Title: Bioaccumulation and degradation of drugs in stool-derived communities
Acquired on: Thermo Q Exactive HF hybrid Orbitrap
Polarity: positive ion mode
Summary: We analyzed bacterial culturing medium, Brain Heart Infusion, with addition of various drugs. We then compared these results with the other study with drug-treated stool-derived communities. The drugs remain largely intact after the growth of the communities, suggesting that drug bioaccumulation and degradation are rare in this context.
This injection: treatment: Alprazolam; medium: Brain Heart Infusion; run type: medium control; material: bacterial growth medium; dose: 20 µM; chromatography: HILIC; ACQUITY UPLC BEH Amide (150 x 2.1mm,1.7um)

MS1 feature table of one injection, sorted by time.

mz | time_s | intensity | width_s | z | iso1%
266.186 | 115 | 7.1e5 | 3 | - | -
66.116 | 115 | 7.0e5 | 3 | - | -
196.145 | 115 | 5.9e5 | 3 | - | -
312.130 | 115 | 5.8e5 | 2 | - | -
239.150 | 115 | 4.8e5 | 3 | - | -
581.365 | 115 | 4.5e5 | 3 | - | -
188.139 | 115 | 4.4e5 | 2 | - | -
370.070 | 115 | 4.4e5 | 6 | - | -
84.126 | 115 | 4.1e5 | 2 | - | -
251.101 | 115 | 3.9e5 | 3 | - | -
360.213 | 115 | 3.9e5 | 4 | - | -
337.223 | 115 | 3.8e5 | 5 | - | -
92.037 | 115 | 3.6e5 | 22 | - | -
554.213 | 115 | 3.6e5 | 3 | - | -
569.301 | 115 | 3.6e5 | 3 | - | -
339.167 | 115 | 3.5e5 | 6 | - | -
365.182 | 116 | 3.9e6 | 3 | 1 | 19
120.081 | 116 | 2.4e6 | 5 | - | -
206.085 | 116 | 2.0e6 | 3 | 1 | 11
134.071 | 116 | 1.8e6 | 3 | - | -
128.107 | 116 | 1.8e6 | 3 | - | -
270.145 | 116 | 1.0e6 | 5 | - | -
133.072 | 116 | 9.6e5 | 3 | - | -
479.261 | 116 | 9.2e5 | 2 | 1 | 30
203.049 | 116 | 8.4e5 | 4 | - | -
329.043 | 116 | 8.2e5 | 5 | - | -
275.139 | 116 | 7.6e5 | 3 | - | -
211.108 | 116 | 7.1e5 | 5 | - | -
141.066 | 116 | 5.9e5 | 4 | - | -
274.176 | 116 | 5.7e5 | 5 | - | -
230.116 | 116 | 5.7e5 | 4 | - | -
406.197 | 116 | 5.5e5 | 3 | - | -
269.132 | 116 | 5.4e5 | 3 | - | -
103.055 | 116 | 4.6e5 | 3 | - | -
473.276 | 116 | 3.6e6 | 3 | 1 | 32
222.171 | 116 | 3.4e6 | 3 | 1 | 14
544.241 | 116 | 2.1e6 | 3 | 1 | 30
427.219 | 116 | 1.7e6 | 4 | 1 | 23
366.202 | 116 | 9.3e5 | 2 | - | -
62.787 | 116 | 7.5e5 | 3 | - | -
252.147 | 116 | 6.3e5 | 3 | - | -
62.788 | 116 | 5.0e5 | 3 | - | -
701.387 | 116 | 4.6e5 | 3 | - | -
449.201 | 116 | 3.8e5 | 3 | - | -
322.187 | 116 | 3.6e5 | 2 | - | -
138.091 | 117 | 4.0e6 | 3 | 1 | 8
203.103 | 117 | 2.8e6 | 5 | - | -
205.064 | 117 | 1.9e6 | 3 | - | -
475.293 | 117 | 1.0e6 | 5 | 1 | 32
295.129 | 117 | 1.0e6 | 3 | - | -
604.335 | 117 | 7.2e5 | 3 | 1 | 41
114.055 | 117 | 5.9e5 | 5 | - | -
115.087 | 117 | 5.6e5 | 4 | - | -
573.304 | 117 | 5.0e5 | 3 | - | -
146.129 | 117 | 4.8e5 | 3 | - | -
304.174 | 117 | 4.4e5 | 5 | - | -
275.160 | 117 | 4.2e5 | 8 | - | -
259.144 | 117 | 4.1e5 | 4 | - | -
588.376 | 117 | 3.8e5 | 3 | - | -
374.183 | 117 | 3.7e5 | 2 | - | -
216.123 | 117 | 3.7e5 | 3 | - | -
641.330 | 117 | 3.6e5 | 4 | - | -
338.182 | 117 | 3.6e5 | 2 | - | -
332.182 | 117 | 3.4e5 | 6 | - | -
125.071 | 117 | 3.9e6 | 5 | 1 | 7
90.055 | 117 | 3.0e6 | 27 | - | -
262.098 | 117 | 1.5e6 | 2 | 1 | 18
221.103 | 117 | 1.4e6 | 3 | - | -
392.255 | 117 | 1.2e6 | 4 | 1 | 26
242.186 | 117 | 1.2e6 | 2 | - | -
151.087 | 117 | 1.0e6 | 3 | - | -
245.129 | 117 | 5.9e5 | 4 | - | -
230.186 | 117 | 5.5e5 | 3 | - | -
574.287 | 117 | 4.2e5 | 4 | - | -
225.085 | 117 | 4.1e5 | 3 | - | -
330.181 | 117 | 3.9e5 | 3 | - | -
228.134 | 117 | 3.8e5 | 5 | - | -
257.150 | 117 | 3.6e5 | 7 | - | -
152.118 | 117 | 3.5e5 | 2 | - | -
416.054 | 117 | 3.4e5 | 2 | - | -
361.186 | 117 | 3.3e5 | 3 | - | -
60.064 | 117 | 2.0e6 | 8 | - | -
60.058 | 117 | 6.2e5 | 9 | - | -
193.097 | 117 | 4.5e5 | 4 | - | -
443.323 | 117 | 4.3e5 | 5 | - | -
342.181 | 117 | 3.7e5 | 4 | - | -
428.251 | 117 | 3.6e5 | 3 | - | -
172.108 | 118 | 2.1e6 | 3 | - | -
175.087 | 118 | 2.0e6 | 2 | - | -
239.176 | 118 | 1.8e6 | 3 | - | -
318.218 | 118 | 7.5e5 | 2 | - | -
259.104 | 118 | 6.3e5 | 2 | - | -
144.102 | 118 | 5.7e5 | 20 | - | -
184.097 | 118 | 5.0e5 | 3 | - | -
150.066 | 118 | 4.8e5 | 3 | - | -
248.139 | 118 | 4.7e5 | 6 | - | -
572.366 | 118 | 3.7e5 | 3 | - | -
248.161 | 118 | 3.3e5 | 5 | - | -
402.308 | 118 | 2.3e6 | 3 | 1 | 18
313.155 | 118 | 1.6e6 | 3 | 1 | 17
117.103 | 118 | 9.5e5 | 3 | - | -
215.049 | 118 | 9.0e5 | 6 | - | -
283.129 | 118 | 7.8e5 | 3 | - | -
390.176 | 118 | 6.3e5 | 2 | - | -
84.056 | 118 | 5.7e5 | 2 | - | -
213.160 | 118 | 4.8e5 | 7 | - | -
512.287 | 118 | 4.6e5 | 5 | - | -
208.156 | 118 | 4.1e5 | 2 | - | -
280.996 | 118 | 4.0e5 | 5 | - | -
211.119 | 119 | 1.7e6 | 2 | - | -
298.115 | 119 | 9.7e5 | 3 | - | -
75.075 | 119 | 9.4e5 | 2 | - | -
221.092 | 119 | 9.0e5 | 5 | - | -
138.103 | 119 | 9.0e5 | 2 | - | -
147.055 | 119 | 8.2e5 | 2 | - | -
177.139 | 119 | 8.1e5 | 2 | - | -
160.133 | 119 | 4.6e5 | 6 | - | -
169.097 | 119 | 3.7e6 | 2 | 1 | 10
127.073 | 119 | 2.6e6 | 2 | - | -
200.092 | 119 | 2.1e6 | 4 | 1 | 10
109.076 | 119 | 1.8e6 | 3 | - | -
246.134 | 119 | 5.6e5 | 6 | - | -
285.135 | 119 | 4.6e6 | 2 | 1 | 16
131.095 | 119 | 2.7e6 | 2 | - | -
441.307 | 119 | 2.2e6 | 5 | 1 | 23
594.398 | 119 | 1.9e6 | 2 | 1 | 29
299.197 | 119 | 1.4e6 | 4 | 1 | 16
625.367 | 119 | 1.3e6 | 2 | 1 | 61
303.134 | 119 | 1.3e6 | 2 | 1 | 16
473.345 | 119 | 1.0e6 | 2 | - | -
100.051 | 119 | 1.0e6 | 2 | - | -
110.072 | 119 | 9.1e5 | 3 | - | -
351.075 | 119 | 7.6e5 | 2 | - | -
223.155 | 119 | 4.6e5 | 3 | - | -
148.108 | 119 | 4.2e5 | 7 | - | -
760.424 | 119 | 3.9e5 | 3 | - | -
309.203 | 119 | 3.6e5 | 2 | - | -
252.147 | 120 | 2.9e6 | 2 | - | -
62.787 | 120 | 2.7e6 | 2 | - | -
264.171 | 120 | 2.4e6 | 3 | 1 | 18
62.788 | 120 | 2.0e6 | 2 | - | -
169.061 | 120 | 1.7e6 | 2 | - | -
186.087 | 120 | 1.4e6 | 2 | - | -
241.155 | 120 | 8.1e5 | 4 | - | -
273.132 | 120 | 6.3e5 | 2 | - | -
839.523 | 120 | 5.3e5 | 3 | - | -
189.102 | 120 | 4.7e5 | 2 | - | -
291.116 | 120 | 4.6e5 | 2 | - | -
167.090 | 120 | 4.1e5 | 3 | - | -
184.145 | 120 | 3.9e5 | 4 | - | -
282.134 | 120 | 3.6e5 | 3 | - | -
124.067 | 120 | 3.6e5 | 3 | - | -
231.113 | 120 | 1.9e6 | 2 | - | -
370.209 | 120 | 1.9e6 | 2 | - | -
518.259 | 120 | 1.5e6 | 4 | 1 | 29
196.097 | 120 | 1.2e6 | 3 | - | -
273.160 | 120 | 1.1e6 | 2 | - | -
552.376 | 120 | 1.1e6 | 7 | 1 | 43
333.181 | 120 | 9.7e5 | 3 | 1 | 23
99.056 | 120 | 8.6e5 | 3 | - | -
252.170 | 120 | 7.9e5 | 4 | - | -
116.107 | 120 | 6.3e5 | 3 | - | -
541.335 | 120 | 5.2e5 | 3 | - | -
215.103 | 120 | 5.0e5 | 4 | - | -
390.224 | 120 | 4.8e5 | 4 | - | -
358.187 | 120 | 4.6e5 | 2 | - | -
301.166 | 120 | 3.8e5 | 2 | - | -
137.142 | 120 | 3.6e5 | 2 | - | -
200.103 | 121 | 3.1e6 | 2 | 1 | 12
362.194 | 121 | 2.0e6 | 3 | - | -
247.119 | 121 | 1.6e6 | 2 | - | -
120.066 | 121 | 8.3e5 | 32 | - | -
362.210 | 121 | 8.0e5 | 2 | - | -
588.433 | 121 | 7.3e5 | 2 | - | -
128.071 | 121 | 5.9e5 | 13 | - | -
534.233 | 121 | 5.7e5 | 3 | - | -
271.144 | 121 | 5.6e5 | 2 | - | -
198.160 | 121 | 5.3e5 | 3 | - | -
871.494 | 121 | 5.3e5 | 4 | - | -
837.507 | 121 | 4.4e5 | 2 | - | -
81.045 | 121 | 4.0e5 | 2 | - | -
271.129 | 121 | 3.5e5 | 6 | - | -
643.381 | 121 | 3.4e5 | 2 | - | -
139.087 | 121 | 4.4e6 | 3 | 1 | 8
740.456 | 121 | 3.8e6 | 2 | 1 | 42
627.317 | 121 | 1.8e6 | 2 | 1 | 30
239.139 | 121 | 1.7e6 | 2 | - | -
210.113 | 121 | 1.2e6 | 4 | - | -
310.188 | 121 | 9.4e5 | 2 | - | -
554.330 | 121 | 9.0e5 | 4 | - | -
671.413 | 121 | 8.6e5 | 3 | 1 | 41
572.345 | 121 | 8.4e5 | 2 | 1 | 28
429.307 | 121 | 7.0e5 | 4 | - | -
221.129 | 121 | 6.9e5 | 3 | - | -
217.130 | 121 | 5.6e5 | 2 | - | -
607.320 | 121 | 5.5e5 | 2 | - | -
678.397 | 121 | 4.8e5 | 2 | - | -
199.119 | 121 | 4.4e5 | 2 | - | -
470.261 | 121 | 3.6e5 | 7 | - | -
612.351 | 121 | 3.4e5 | 3 | - | -
223.094 | 121 | 3.9e6 | 2 | 1 | 11
489.365 | 121 | 3.8e6 | 2 | 1 | 30
419.215 | 121 | 3.6e6 | 2 | - | -
452.251 | 121 | 2.2e6 | 5 | 1 | 20
61.296 | 121 | 2.0e6 | 3 | - | -
61.297 | 121 | 1.4e6 | 3 | - | -
328.166 | 121 | 1.4e6 | 2 | - | -
374.171 | 121 | 1.4e6 | 3 | 1 | 17
163.123 | 121 | 1.3e6 | 2 | - | -
246.183 | 121 | 1.2e6 | 2 | - | -
287.142 | 121 | 1.1e6 | 3 | - | -
561.314 | 121 | 8.2e5 | 3 | - | -
366.225 | 121 | 7.0e5 | 2 | - | -
345.111 | 121 | 6.2e5 | 3 | - | -
199.071 | 121 | 5.7e5 | 5 | - | -
165.114 | 121 | 5.6e5 | 4 | - | -
113.048 | 121 | 5.3e5 | 2 | - | -
152.071 | 121 | 4.6e5 | 3 | - | -
453.282 | 121 | 4.5e5 | 2 | - | -
434.277 | 121 | 4.1e5 | 5 | - | -
148.061 | 121 | 4.0e5 | 7 | - | -
196.108 | 121 | 3.8e5 | 2 | - | -
251.185 | 121 | 3.3e5 | 14 | - | -
303.239 | 122 | 2.5e6 | 3 | 1 | 18
216.098 | 122 | 2.5e6 | 5 | 1 | 8
267.168 | 122 | 8.0e5 | 3 | - | -
692.398 | 122 | 6.2e5 | 3 | 1 | 41
717.456 | 122 | 5.5e5 | 2 | 1 | 31
283.165 | 122 | 3.8e5 | 5 | - | -
87.100 | 122 | 3.6e5 | 5 | - | -
348.156 | 122 | 8.1e5 | 3 | - | -
166.134 | 122 | 7.8e5 | 5 | - | -
531.329 | 122 | 7.3e5 | 3 | - | -
332.208 | 122 | 6.6e5 | 2 | - | -
240.102 | 122 | 6.6e5 | 3 | - | -
644.413 | 122 | 6.1e5 | 3 | 1 | 42
319.185 | 122 | 5.6e5 | 3 | - | -
137.071 | 122 | 5.5e5 | 3 | - | -
233.059 | 122 | 5.3e5 | 5 | - | -
400.292 | 122 | 5.0e5 | 3 | - | -
259.129 | 122 | 4.7e5 | 3 | - | -
408.249 | 122 | 4.5e5 | 5 | - | -
301.155 | 122 | 4.3e5 | 3 | - | -
289.223 | 122 | 3.6e5 | 3 | - | -
98.060 | 122 | 3.5e5 | 3 | - | -
118.317 | 122 | 3.4e5 | 3 | - | -
228.171 | 123 | 1.7e6 | 2 | - | -
540.376 | 123 | 1.1e6 | 2 | 1 | 40
496.324 | 123 | 9.8e5 | 3 | 1 | 24
327.239 | 123 | 7.7e5 | 2 | - | -
101.071 | 123 | 6.4e5 | 8 | - | -
251.139 | 123 | 5.6e5 | 4 | - | -
417.250 | 123 | 4.5e5 | 3 | - | -
228.123 | 123 | 4.4e5 | 4 | - | -
251.114 | 123 | 4.1e5 | 2 | - | -
244.097 | 123 | 4.1e5 | 3 | - | -
241.101 | 123 | 3.8e5 | 4 | - | -
378.239 | 123 | 3.0e6 | 3 | 1 | 20
232.118 | 123 | 1.3e6 | 4 | - | -
401.276 | 123 | 9.7e5 | 3 | 1 | 20
303.134 | 123 | 8.7e5 | 2 | - | -
158.081 | 123 | 6.5e5 | 7 | - | -
126.078 | 123 | 5.6e5 | 2 | - | -
523.361 | 123 | 5.5e5 | 2 | - | -
60.058 | 123 | 4.8e5 | 2 | - | -
225.160 | 123 | 4.5e5 | 3 | - | -
98.830 | 123 | 4.1e5 | 4 | - | -
498.329 | 124 | 1.7e6 | 3 | 1 | 29
249.091 | 124 | 1.4e6 | 3 | - | -
228.098 | 124 | 6.0e5 | 3 | 1 | 27
243.080 | 124 | 4.8e5 | 4 | - | -
208.108 | 124 | 3.6e5 | 3 | - | -
268.129 | 124 | 2.1e6 | 2 | 1 | 13
131.118 | 124 | 2.0e6 | 4 | - | -
174.124 | 124 | 1.5e6 | 2 | - | -
445.245 | 124 | 1.2e6 | 4 | 2 | 60
151.087 | 124 | 1.1e6 | 2 | - | -
213.123 | 124 | 1.1e6 | 4 | - | -
392.182 | 124 | 6.6e5 | 3 | - | -
324.146 | 124 | 4.4e5 | 2 | - | -
435.261 | 124 | 4.3e5 | 3 | - | -
240.123 | 124 | 4.1e5 | 2 | - | -
126.066 | 124 | 4.1e5 | 2 | - | -
301.249 | 124 | 3.5e5 | 2 | - | -
292.177 | 124 | 3.4e5 | 3 | - | -
194.093 | 124 | 4.4e6 | 2 | 1 | 10
171.113 | 124 | 3.2e6 | 2 | - | -
140.071 | 124 | 2.9e6 | 2 | 1 | 9
113.071 | 124 | 1.8e6 | 3 | - | -
155.118 | 124 | 1.3e6 | 2 | - | -
282.193 | 124 | 1.2e6 | 2 | - | -
359.208 | 124 | 9.4e5 | 2 | - | -
154.109 | 124 | 6.0e5 | 2 | - | -
273.145 | 124 | 5.6e5 | 3 | - | -
157.097 | 124 | 5.3e5 | 3 | - | -
684.372 | 124 | 4.9e5 | 2 | 1 | 42
678.419 | 124 | 4.6e5 | 3 | 1 | 44
429.235 | 124 | 4.2e5 | 4 | - | -
436.220 | 124 | 3.7e5 | 3 | - | -
252.109 | 124 | 3.5e5 | 2 | - | -
296.197 | 124 | 3.5e5 | 3 | - | -
314.092 | 125 | 3.7e6 | 2 | 1 | 11
377.146 | 125 | 2.3e6 | 2 | 1 | 17
210.113 | 125 | 1.6e6 | 3 | - | -
172.097 | 125 | 1.3e6 | 3 | - | -
239.085 | 125 | 1.2e6 | 3 | - | -
270.218 | 125 | 1.0e6 | 2 | - | -
238.119 | 125 | 9.5e5 | 2 | - | -
415.292 | 125 | 9.2e5 | 6 | 1 | 20
106.087 | 125 | 7.8e5 | 2 | - | -
414.224 | 125 | 7.5e5 | 2 | - | -
532.314 | 125 | 7.5e5 | 2 | - | -
708.430 | 125 | 5.8e5 | 2 | - | -
288.101 | 125 | 3.5e5 | 3 | - | -
150.066 | 125 | 3.4e5 | 2 | - | -
232.129 | 125 | 3.4e5 | 3 | - | -
273.127 | 125 | 2.2e6 | 3 | 1 | 15
319.166 | 125 | 1.1e6 | 4 | 1 | 23
143.118 | 125 | 8.0e5 | 3 | - | -
285.155 | 125 | 6.3e5 | 2 | - | -
355.187 | 125 | 4.1e5 | 7 | - | -
521.174 | 125 | 3.4e5 | 2 | - | -
167.082 | 125 | 3.3e5 | 4 | - | -
388.292 | 126 | 1.3e6 | 3 | 1 | 18
176.128 | 126 | 1.3e6 | 2 | - | -
337.224 | 126 | 7.6e5 | 4 | - | -
218.139 | 126 | 5.9e5 | 3 | - | -
643.382 | 126 | 4.9e5 | 2 | - | -
172.108 | 126 | 4.7e5 | 4 | - | -
304.202 | 126 | 4.0e5 | 2 | - | -
511.252 | 126 | 4.0e5 | 2 | - | -
132.113 | 126 | 4.8e6 | 2 | - | -
485.345 | 126 | 2.8e6 | 3 | 1 | 27
199.144 | 126 | 1.3e6 | 4 | - | -
159.113 | 126 | 1.1e6 | 3 | - | -
252.182 | 126 | 1.0e6 | 2 | - | -
147.076 | 126 | 7.9e5 | 3 | - | -
280.166 | 126 | 7.1e5 | 3 | - | -
247.129 | 126 | 7.0e5 | 5 | - | -
226.155 | 126 | 6.2e5 | 2 | - | -
164.136 | 126 | 6.2e5 | 28 | - | -
154.098 | 126 | 5.5e5 | 3 | - | -
205.097 | 126 | 5.3e5 | 2 | - | -
230.114 | 127 | 4.7e6 | 3 | - | -
269.088 | 127 | 4.0e6 | 3 | 1 | 13
60.064 | 127 | 1.6e6 | 12 | - | -
215.139 | 127 | 1.2e6 | 3 | - | -
739.415 | 127 | 1.1e6 | 2 | - | -
213.087 | 127 | 1.1e6 | 4 | - | -
449.274 | 127 | 8.3e5 | 3 | - | -
134.118 | 127 | 5.0e5 | 3 | - | -
327.141 | 127 | 4.6e5 | 2 | - | -
214.155 | 127 | 3.7e5 | 3 | - | -
231.117 | 127 | 2.6e6 | 8 | - | -
564.351 | 127 | 2.2e6 | 2 | 1 | 28
503.200 | 127 | 2.1e6 | 2 | - | -
257.101 | 127 | 1.9e6 | 2 | - | -
443.250 | 127 | 1.3e6 | 2 | - | -
256.202 | 127 | 1.2e6 | 2 | - | -
314.179 | 127 | 9.2e5 | 3 | - | -
293.233 | 127 | 5.7e5 | 2 | - | -
217.109 | 127 | 4.3e5 | 2 | - | -
215.086 | 127 | 4.1e5 | 6 | - | -
249.160 | 127 | 4.1e5 | 3 | - | -
205.109 | 127 | 3.4e5 | 2 | - | -
407.239 | 127 | 3.7e6 | 3 | 1 | 15
110.072 | 127 | 2.6e6 | 3 | - | -
562.335 | 127 | 1.9e6 | 2 | - | -
282.192 | 127 | 1.4e6 | 2 | - | -
335.044 | 127 | 1.3e6 | 2 | - | -
82.054 | 127 | 1.1e6 | 2 | - | -
287.171 | 127 | 1.0e6 | 2 | - | -
273.075 | 127 | 7.4e5 | 2 | - | -
207.124 | 127 | 6.8e5 | 5 | - | -
482.297 | 127 | 5.1e5 | 2 | - | -
253.154 | 127 | 4.3e5 | 8 | - | -
267.134 | 127 | 4.2e5 | 3 | - | -
210.124 | 127 | 4.2e5 | 6 | - | -
226.118 | 127 | 4.1e5 | 3 | - | -
245.129 | 127 | 4.0e5 | 3 | - | -
154.074 | 127 | 3.3e5 | 5 | - | -
238.192 | 128 | 3.5e6 | 2 | - | -
234.112 | 128 | 1.8e6 | 3 | - | -
271.165 | 128 | 1.1e6 | 4 | - | -
649.332 | 128 | 1.1e6 | 4 | 1 | 49
673.320 | 128 | 1.1e6 | 3 | - | -
150.077 | 128 | 1.1e6 | 2 | - | -
576.350 | 128 | 9.7e5 | 3 | 1 | 38
225.123 | 128 | 9.4e5 | 4 | - | -
694.414 | 128 | 9.3e5 | 2 | - | -
386.276 | 128 | 8.8e5 | 4 | - | -
431.232 | 128 | 8.5e5 | 3 | - | -
69.705 | 128 | 6.9e5 | 4 | - | -
447.261 | 128 | 6.6e5 | 8 | - | -
387.260 | 128 | 5.8e5 | 2 | - | -
385.208 | 128 | 5.2e5 | 8 | - | -
69.706 | 128 | 5.1e5 | 3 | - | -
665.306 | 128 | 4.6e5 | 3 | - | -
89.060 | 128 | 4.4e5 | 25 | - | -
156.835 | 128 | 4.1e5 | 4 | - | -
